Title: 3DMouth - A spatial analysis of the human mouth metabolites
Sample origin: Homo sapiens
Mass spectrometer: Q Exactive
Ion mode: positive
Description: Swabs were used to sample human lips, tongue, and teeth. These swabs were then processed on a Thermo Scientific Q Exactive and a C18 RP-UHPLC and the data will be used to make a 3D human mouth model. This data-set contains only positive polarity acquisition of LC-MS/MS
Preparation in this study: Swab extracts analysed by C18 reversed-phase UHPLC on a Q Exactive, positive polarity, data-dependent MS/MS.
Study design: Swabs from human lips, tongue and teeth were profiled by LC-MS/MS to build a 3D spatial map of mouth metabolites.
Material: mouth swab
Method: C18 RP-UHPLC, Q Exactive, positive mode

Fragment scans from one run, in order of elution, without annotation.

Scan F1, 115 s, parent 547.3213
m/z 87.045 11%; 114.092 43%; 123.093 4%; 155.070 37%; 156.076 4%; 158.117 100%; 159.121 11%; 303.149 17%; 547.323 36%

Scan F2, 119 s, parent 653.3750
m/z 111.044 2%; 114.092 40%; 115.095 3%; 155.070 9%; 158.118 100%; 159.121 8%; 173.081 5%; 175.087 32%; 176.091 3%; 193.097 5%; 222.160 3%; 303.135 2%; 409.196 5%; 653.375 34%

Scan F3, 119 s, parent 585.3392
m/z 114.092 38%; 115.095 3%; 123.092 9%; 149.071 8%; 158.117 100%; 159.121 10%; 193.097 20%; 194.100 3%; 219.076 31%; 220.079 4%; 245.186 6%; 341.160 40%; 342.163 10%; 585.339 30%

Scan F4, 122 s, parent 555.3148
m/z 145.074 15%; 189.064 5%; 289.108 3%; 289.122 5%; 289.152 100%; 290.155 19%; 291.135 3%

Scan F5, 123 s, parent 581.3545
m/z 114.092 40%; 115.096 3%; 158.117 100%; 159.121 9%; 175.050 6%; 193.064 9%; 193.100 7%; 219.076 7%; 237.065 4%; 237.087 72%; 238.090 11%; 245.186 11%; 319.171 6%; 337.176 4%; 581.354 45%

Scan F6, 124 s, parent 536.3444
m/z 114.092 37%; 115.095 2%; 158.117 100%; 159.121 11%; 175.050 2%; 219.076 89%; 220.079 13%; 245.186 8%; 292.165 42%; 293.168 8%; 463.254 3%; 536.344 33%

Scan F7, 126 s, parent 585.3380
m/z 114.092 37%; 123.092 9%; 149.071 9%; 158.117 100%; 159.121 9%; 193.097 20%; 219.076 26%; 220.079 3%; 245.186 7%; 341.160 46%; 342.163 10%; 585.339 32%

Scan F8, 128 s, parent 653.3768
m/z 111.044 3%; 114.092 40%; 115.095 2%; 155.070 7%; 158.117 100%; 159.121 9%; 173.081 3%; 175.086 31%; 176.090 3%; 193.097 5%; 217.107 2%; 219.113 3%; 303.134 2%; 409.197 6%; 653.375 34%

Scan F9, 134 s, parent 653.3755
m/z 111.044 2%; 114.092 40%; 115.095 3%; 155.070 7%; 158.117 100%; 159.121 9%; 173.081 5%; 175.086 32%; 176.090 3%; 193.097 5%; 219.112 3%; 303.133 3%; 409.196 5%; 653.375 29%

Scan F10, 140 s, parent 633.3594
m/z 111.044 5%; 114.092 41%; 115.095 3%; 155.070 29%; 156.074 3%; 158.117 100%; 159.121 9%; 173.081 11%; 217.107 4%; 345.155 2%; 389.180 15%; 390.183 3%; 633.358 36%

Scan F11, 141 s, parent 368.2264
m/z 106.067 7%; 108.081 12%; 111.044 12%; 114.092 72%; 115.096 8%; 123.092 36%; 124.096 6%; 149.071 13%; 151.086 100%; 152.090 29%; 155.070 18%; 158.117 46%; 159.123 8%; 173.083 22%; 193.100 4%; 217.110 57%; 218.113 8%; 219.080 7%; 239.093 37%; 260.056 13%; 347.135 12%; 348.131 19%

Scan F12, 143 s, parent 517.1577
m/z 229.038 3%; 273.064 3%; 301.059 100%; 302.062 15%; 319.070 34%; 320.073 5%

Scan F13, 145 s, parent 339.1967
m/z 83.050 14%; 89.060 5%; 101.060 7%; 111.044 33%; 114.092 49%; 123.092 6%; 129.055 13%; 149.071 5%; 155.070 73%; 156.074 6%; 158.117 78%; 159.121 7%; 173.081 66%; 174.084 5%; 199.096 7%; 217.107 100%; 218.110 7%; 222.141 4%; 261.133 11%; 286.165 6%; 289.212 12%; 339.196 5%

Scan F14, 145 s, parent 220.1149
m/z 83.050 17%; 84.053 7%; 89.060 8%; 101.060 12%; 102.063 6%; 103.064 7%; 111.044 54%; 112.048 26%; 113.049 23%; 129.055 21%; 130.058 10%; 131.059 10%; 155.070 43%; 156.073 28%; 157.075 91%; 158.078 14%; 173.081 19%; 174.084 21%; 175.086 100%; 176.088 16%; 201.101 12%; 220.115 16%

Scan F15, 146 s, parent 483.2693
m/z 83.086 21%; 121.076 3%; 123.092 2%; 149.071 14%; 167.081 100%; 168.085 10%; 193.097 3%; 249.159 11%; 250.163 2%

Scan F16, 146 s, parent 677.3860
m/z 111.044 4%; 114.092 40%; 115.095 3%; 155.070 34%; 156.074 3%; 158.118 100%; 159.121 10%; 173.081 7%; 217.107 5%; 389.181 2%; 433.206 9%; 677.385 32%

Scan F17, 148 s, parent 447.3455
m/z 123.092 4%; 149.073 5%; 155.072 2%; 163.030 2%; 193.100 4%; 203.025 2%; 229.042 3%; 247.048 3%; 255.053 3%; 273.064 3%; 301.012 3%; 301.027 5%; 301.059 100%; 319.070 31%

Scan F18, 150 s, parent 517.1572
m/z 229.038 2%; 273.064 3%; 301.059 100%; 302.062 14%; 319.070 34%; 320.073 5%

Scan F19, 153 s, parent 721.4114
m/z 111.044 4%; 114.092 39%; 115.095 2%; 155.070 28%; 156.073 2%; 158.117 100%; 159.121 9%; 173.081 8%; 217.107 5%; 389.180 2%; 477.233 4%; 721.411 30%

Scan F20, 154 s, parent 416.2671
m/z 95.016 6%; 103.076 100%; 104.079 6%; 109.032 9%; 114.092 4%; 121.032 3%; 135.047 31%; 147.047 21%; 147.101 57%; 148.105 5%; 149.071 4%; 155.070 3%; 158.117 5%; 165.058 3%; 167.117 2%; 179.073 9%; 191.073 6%; 223.099 5%; 235.099 8%; 353.199 11%; 371.209 7%; 416.268 3%

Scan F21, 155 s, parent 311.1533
m/z 83.086 19%; 87.045 5%; 95.016 17%; 103.076 72%; 109.032 39%; 114.092 7%; 121.033 6%; 123.092 6%; 135.047 38%; 147.047 34%; 147.103 9%; 149.071 7%; 149.107 11%; 158.118 5%; 175.086 10%; 179.076 6%; 193.097 21%; 211.068 7%; 211.108 100%; 212.111 14%; 236.080 18%; 253.055 12%

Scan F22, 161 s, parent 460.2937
m/z 95.016 6%; 103.076 100%; 104.079 6%; 109.032 4%; 114.092 12%; 115.076 2%; 121.032 4%; 123.092 3%; 135.047 11%; 145.068 2%; 147.047 21%; 147.101 33%; 148.105 3%; 165.058 3%; 179.073 13%; 191.073 16%; 191.127 3%; 192.076 2%; 235.099 8%; 397.225 8%; 415.235 4%; 460.294 6%

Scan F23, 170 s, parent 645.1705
m/z 84.960 2%; 100.991 3%; 114.092 3%; 119.002 8%; 137.012 3%; 145.017 8%; 155.070 2%; 158.117 6%; 163.028 69%; 164.031 4%; 181.038 17%; 191.023 100%; 192.026 6%; 209.033 17%; 365.065 100%; 366.068 19%; 367.069 2%; 383.076 19%; 384.078 3%

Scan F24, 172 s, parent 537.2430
m/z 103.076 2%; 114.092 30%; 115.095 2%; 123.093 2%; 149.073 2%; 158.118 3%; 219.080 1%; 345.152 3%; 537.241 100%

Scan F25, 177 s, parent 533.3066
m/z 87.045 5%; 89.060 68%; 90.063 3%; 103.076 97%; 104.079 5%; 107.070 3%; 121.076 3%; 133.086 47%; 134.090 3%; 147.101 35%; 148.105 3%; 149.071 14%; 175.086 7%; 177.112 15%; 191.128 2%; 193.097 100%; 194.100 12%; 219.076 4%; 221.138 2%; 385.243 16%; 386.245 4%; 533.307 23%

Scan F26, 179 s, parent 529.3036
m/z 77.006 9%; 87.045 3%; 89.060 5%; 95.016 28%; 103.076 100%; 104.079 6%; 109.032 4%; 115.076 2%; 117.091 3%; 121.032 7%; 133.086 2%; 135.047 4%; 145.068 4%; 147.047 48%; 147.101 16%; 148.049 4%; 165.058 4%; 179.073 2%; 189.094 3%; 191.073 14%; 235.099 3%

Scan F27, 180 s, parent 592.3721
m/z 87.045 3%; 89.060 6%; 95.016 11%; 103.076 100%; 104.080 5%; 115.076 3%; 117.091 3%; 121.032 5%; 133.086 3%; 135.047 3%; 147.047 38%; 147.101 37%; 155.070 3%; 158.120 3%; 159.102 4%; 165.058 7%; 179.073 5%; 189.094 3%; 191.073 21%; 235.099 13%; 529.305 3%; 592.372 11%

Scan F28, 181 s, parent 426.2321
m/z 87.045 6%; 88.076 5%; 89.060 4%; 101.060 2%; 111.044 11%; 114.092 4%; 123.092 3%; 129.055 4%; 149.071 5%; 155.070 24%; 156.076 3%; 158.120 4%; 173.081 34%; 174.084 3%; 175.087 6%; 193.100 10%; 199.099 5%; 217.107 100%; 218.110 13%; 237.127 2%; 261.133 10%; 323.170 10%

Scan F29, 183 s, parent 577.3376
m/z 87.044 5%; 89.060 64%; 90.063 3%; 103.076 100%; 104.079 8%; 117.091 3%; 121.076 3%; 133.086 45%; 134.089 3%; 147.101 38%; 148.104 5%; 149.071 11%; 175.086 8%; 177.112 14%; 193.097 99%; 194.100 12%; 219.112 2%; 429.269 10%; 430.273 3%; 577.330 11%

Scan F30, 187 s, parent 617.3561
m/z 77.006 7%; 87.045 4%; 89.060 8%; 95.016 32%; 103.076 100%; 104.079 6%; 115.076 3%; 117.091 6%; 121.032 7%; 123.092 6%; 133.086 3%; 135.047 3%; 145.068 4%; 147.047 53%; 147.101 18%; 148.049 4%; 149.071 6%; 165.058 8%; 189.094 3%; 191.073 19%; 217.107 3%; 235.099 3%

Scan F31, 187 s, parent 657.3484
m/z 477.266 1%; 521.292 4%; 522.296 1%; 657.348 100%

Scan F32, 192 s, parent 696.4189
m/z 77.006 5%; 87.045 5%; 89.060 8%; 95.016 14%; 103.076 100%; 104.079 5%; 115.075 3%; 117.091 7%; 121.032 4%; 133.086 5%; 135.047 2%; 145.068 3%; 147.047 45%; 147.101 31%; 148.048 3%; 148.105 2%; 159.102 2%; 165.058 4%; 189.094 3%; 191.073 21%; 192.075 3%; 235.099 8%

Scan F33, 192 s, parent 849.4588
m/z 111.044 5%; 114.091 40%; 115.095 2%; 155.070 28%; 156.073 2%; 158.117 100%; 159.121 9%; 173.081 13%; 217.107 8%; 436.232 2%; 605.279 4%; 849.457 25%

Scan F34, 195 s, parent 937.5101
m/z 83.050 2%; 111.044 5%; 114.092 39%; 115.095 2%; 155.070 31%; 156.074 3%; 158.117 100%; 159.121 8%; 173.081 9%; 217.107 5%; 937.510 16%

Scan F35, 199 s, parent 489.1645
m/z 114.091 5%; 119.002 2%; 145.017 5%; 155.070 8%; 158.117 11%; 163.028 26%; 181.038 6%; 207.054 4%; 251.080 100%; 252.083 10%; 255.053 8%; 273.064 41%; 274.067 5%; 289.212 4%; 291.075 10%; 317.090 5%; 361.116 38%; 362.120 7%; 489.164 96%

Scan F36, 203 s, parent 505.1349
m/z 114.092 10%; 123.092 26%; 149.071 16%; 155.070 8%; 158.117 17%; 167.118 10%; 179.000 62%; 245.011 10%; 245.047 18%; 267.052 35%; 271.026 62%; 272.029 11%; 288.028 61%; 289.036 86%; 290.038 13%; 306.039 14%; 315.052 17%; 355.084 9%; 376.081 8%; 377.089 100%; 378.092 20%; 505.136 96%

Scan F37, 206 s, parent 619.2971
m/z 111.044 16%; 123.092 98%; 149.071 100%; 155.070 32%; 173.081 18%; 175.051 10%; 193.061 10%; 193.097 23%; 213.102 13%; 215.118 19%; 217.107 39%; 219.076 17%; 233.128 19%; 251.102 21%; 252.105 15%; 255.133 23%; 259.107 34%; 261.133 10%; 297.134 28%; 365.171 16%; 403.197 14%; 513.235 15%

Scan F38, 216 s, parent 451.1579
m/z 83.050 2%; 89.060 2%; 103.076 4%; 111.044 5%; 114.092 24%; 115.095 1%; 129.055 2%; 155.070 22%; 156.073 2%; 158.117 3%; 173.081 13%; 177.127 2%; 217.107 12%; 219.076 9%; 229.155 2%; 249.148 1%; 261.133 3%; 405.274 2%; 407.170 2%; 433.206 7%; 434.209 3%; 451.158 100%

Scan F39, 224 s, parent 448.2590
m/z 97.026 1%; 111.043 3%; 125.057 1%; 126.065 1%; 141.052 2%; 155.069 4%; 169.083 3%; 170.089 1%; 185.078 3%; 199.094 1%; 213.113 1%; 229.105 1%; 257.135 2%; 271.150 1%; 345.189 1%; 346.191 1%; 361.183 1%; 363.198 2%; 389.215 2%; 390.218 2%; 433.206 2%; 448.259 100%

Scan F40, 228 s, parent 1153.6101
m/z 83.050 3%; 111.044 6%; 114.092 41%; 115.095 2%; 155.070 34%; 156.074 3%; 158.117 100%; 159.121 8%; 173.081 7%; 217.107 4%; 1153.610 6%

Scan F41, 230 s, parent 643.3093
m/z 83.050 6%; 111.044 22%; 149.071 24%; 155.070 100%; 156.074 9%; 158.118 7%; 173.081 49%; 175.087 16%; 193.097 48%; 213.102 8%; 217.107 47%; 218.111 6%; 259.107 22%; 261.133 32%; 303.133 8%; 321.144 6%; 365.171 17%; 389.180 29%; 390.183 6%; 409.197 7%; 433.206 16%; 477.234 8%

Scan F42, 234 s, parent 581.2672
m/z 83.050 8%; 111.044 24%; 149.071 16%; 155.070 100%; 156.073 12%; 173.081 23%; 175.050 10%; 175.086 6%; 193.097 22%; 213.102 12%; 217.107 17%; 231.112 22%; 241.097 9%; 259.107 81%; 260.111 15%; 285.123 6%; 303.133 16%; 365.170 9%; 433.206 9%; 475.206 11%; 563.260 7%; 581.266 24%

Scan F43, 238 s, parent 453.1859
m/z 83.050 5%; 89.060 4%; 111.044 14%; 129.055 5%; 155.070 58%; 156.073 7%; 173.081 34%; 174.084 3%; 175.050 8%; 175.086 4%; 193.097 3%; 217.107 29%; 218.110 4%; 219.076 100%; 220.079 14%; 237.087 11%; 261.133 18%; 263.103 4%; 281.113 7%; 325.139 5%; 435.167 4%; 453.184 7%

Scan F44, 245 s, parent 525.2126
m/z 101.060 2%; 111.044 3%; 155.070 8%; 159.067 6%; 163.028 4%; 173.081 3%; 181.062 100%; 182.064 3%; 214.085 3%; 217.107 2%; 236.080 5%; 245.085 43%; 246.088 2%; 251.080 3%; 273.064 6%; 300.104 4%; 309.109 40%; 310.114 6%

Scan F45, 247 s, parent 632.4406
m/z 85.065 3%; 87.044 4%; 89.060 2%; 103.076 12%; 129.091 4%; 147.101 6%; 149.071 3%; 155.070 5%; 193.097 3%; 200.237 100%; 201.240 16%; 217.107 3%; 300.086 3%; 433.206 2%

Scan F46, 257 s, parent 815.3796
m/z 83.050 6%; 111.044 20%; 129.054 6%; 149.071 21%; 155.070 100%; 156.073 8%; 173.081 49%; 175.050 7%; 175.086 6%; 193.097 26%; 213.102 14%; 217.107 47%; 218.110 6%; 259.107 34%; 260.111 6%; 261.133 9%; 303.133 6%; 365.170 21%; 389.180 10%; 433.206 22%; 434.209 6%; 581.268 6%

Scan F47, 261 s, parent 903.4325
m/z 83.050 6%; 111.044 18%; 129.055 5%; 149.071 20%; 155.070 100%; 156.073 8%; 173.081 30%; 175.050 6%; 175.087 6%; 193.097 24%; 213.102 12%; 215.118 5%; 217.107 39%; 259.107 28%; 260.111 5%; 261.133 10%; 303.133 5%; 365.170 16%; 389.180 5%; 433.206 19%; 581.270 5%; 649.306 9%

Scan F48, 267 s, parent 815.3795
m/z 83.050 6%; 111.044 25%; 129.055 7%; 149.071 21%; 155.070 100%; 156.073 10%; 173.081 53%; 175.050 6%; 175.087 6%; 193.097 28%; 213.102 10%; 217.107 52%; 218.110 6%; 231.112 8%; 259.107 39%; 260.111 7%; 261.133 7%; 303.133 7%; 365.170 24%; 389.180 10%; 433.206 22%; 581.270 6%

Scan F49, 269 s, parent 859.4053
m/z 83.050 6%; 111.044 19%; 129.055 6%; 149.071 15%; 155.070 100%; 156.074 8%; 173.081 40%; 175.051 5%; 175.086 15%; 193.097 30%; 213.105 7%; 217.107 42%; 218.110 5%; 231.112 6%; 259.107 29%; 261.133 11%; 303.134 9%; 365.171 17%; 389.180 13%; 409.197 6%; 433.207 14%; 605.279 7%

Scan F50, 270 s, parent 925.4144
m/z 149.073 1%; 155.072 1%; 173.082 1%; 193.100 1%; 219.078 1%; 342.121 1%; 405.167 1%; 475.210 1%; 543.246 1%; 621.273 1%; 689.300 1%; 759.357 1%; 777.351 3%; 778.370 2%; 925.414 100%

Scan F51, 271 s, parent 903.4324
m/z 83.050 6%; 111.044 20%; 149.071 16%; 155.070 100%; 156.073 9%; 173.081 29%; 175.050 6%; 175.087 5%; 193.097 23%; 213.102 9%; 217.107 37%; 231.112 7%; 259.107 32%; 260.111 5%; 261.133 10%; 303.133 6%; 365.170 17%; 389.180 5%; 433.206 19%; 434.210 4%; 581.270 4%; 649.305 9%

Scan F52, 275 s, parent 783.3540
m/z 83.050 10%; 101.060 8%; 111.044 51%; 129.055 20%; 149.071 21%; 155.070 100%; 156.074 8%; 173.081 60%; 185.081 15%; 193.097 13%; 213.102 7%; 217.107 45%; 229.107 13%; 259.107 21%; 273.096 16%; 365.170 11%; 389.180 7%; 401.180 31%; 433.206 13%; 617.279 37%; 618.283 13%; 783.353 17%

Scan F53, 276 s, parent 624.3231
m/z 89.060 5%; 103.076 19%; 111.044 16%; 113.060 100%; 114.063 7%; 129.055 4%; 147.101 6%; 155.070 90%; 156.073 9%; 173.081 27%; 175.097 9%; 217.107 41%; 218.110 5%; 225.042 19%; 226.043 5%; 261.133 12%; 329.159 15%; 330.162 3%; 389.180 6%; 433.206 36%; 434.210 10%; 545.259 3%

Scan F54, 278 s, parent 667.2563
m/z 89.060 2%; 103.076 5%; 111.044 3%; 147.101 2%; 155.070 14%; 156.073 1%; 173.081 6%; 200.237 2%; 217.107 7%; 219.076 4%; 225.043 7%; 227.022 1%; 251.058 1%; 261.132 2%; 345.153 1%; 389.180 2%; 433.206 3%; 493.214 2%; 501.183 1%; 519.194 2%; 623.269 1%; 667.258 100%

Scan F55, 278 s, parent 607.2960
m/z 83.050 6%; 89.060 6%; 103.076 5%; 111.044 19%; 113.060 96%; 114.063 6%; 114.091 8%; 129.055 6%; 149.071 7%; 155.070 100%; 156.073 10%; 173.081 29%; 175.097 6%; 217.107 33%; 218.111 5%; 219.076 10%; 233.092 7%; 261.133 10%; 329.159 9%; 389.180 5%; 433.206 23%; 434.209 6%

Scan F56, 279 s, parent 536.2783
m/z 89.060 12%; 103.076 43%; 111.044 14%; 114.092 8%; 123.092 14%; 133.088 8%; 147.101 17%; 149.071 16%; 155.070 47%; 173.081 19%; 217.107 16%; 225.043 100%; 226.043 22%; 227.024 13%; 251.058 8%; 319.116 17%; 363.106 48%; 364.109 10%; 436.195 12%; 463.194 24%; 464.198 7%; 536.283 46%

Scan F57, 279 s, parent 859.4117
m/z 83.050 6%; 111.044 21%; 129.055 6%; 149.071 8%; 155.070 100%; 156.073 10%; 158.117 12%; 173.081 41%; 175.087 23%; 193.097 19%; 217.107 48%; 218.110 7%; 219.076 14%; 259.107 7%; 261.133 13%; 365.170 5%; 389.180 7%; 409.196 5%; 433.206 29%; 434.209 10%; 649.305 8%; 650.310 6%

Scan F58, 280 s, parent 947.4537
m/z 83.050 7%; 111.044 24%; 129.055 6%; 155.070 100%; 156.074 9%; 173.081 42%; 175.086 45%; 176.090 6%; 193.097 30%; 217.107 47%; 219.076 21%; 237.123 11%; 261.133 10%; 281.117 7%; 303.133 8%; 389.181 6%; 391.187 10%; 409.196 12%; 433.206 18%; 625.295 6%; 649.307 7%; 947.463 8%

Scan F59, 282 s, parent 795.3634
m/z 83.050 5%; 101.060 3%; 111.044 18%; 127.075 3%; 129.055 6%; 155.070 100%; 156.073 8%; 173.081 60%; 174.084 5%; 199.096 4%; 217.107 47%; 218.110 5%; 259.107 6%; 261.133 5%; 345.154 4%; 389.180 17%; 390.183 4%; 433.206 25%; 434.209 6%; 561.253 2%; 605.279 4%; 649.305 6%

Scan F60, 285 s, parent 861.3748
m/z 107.072 6%; 111.044 24%; 149.073 39%; 155.070 100%; 156.073 11%; 158.117 7%; 173.081 31%; 175.053 9%; 175.087 8%; 193.097 28%; 213.102 14%; 217.107 41%; 219.076 42%; 259.107 33%; 261.133 9%; 303.140 6%; 323.114 10%; 365.170 27%; 391.147 6%; 433.207 17%; 581.269 8%; 861.370 31%
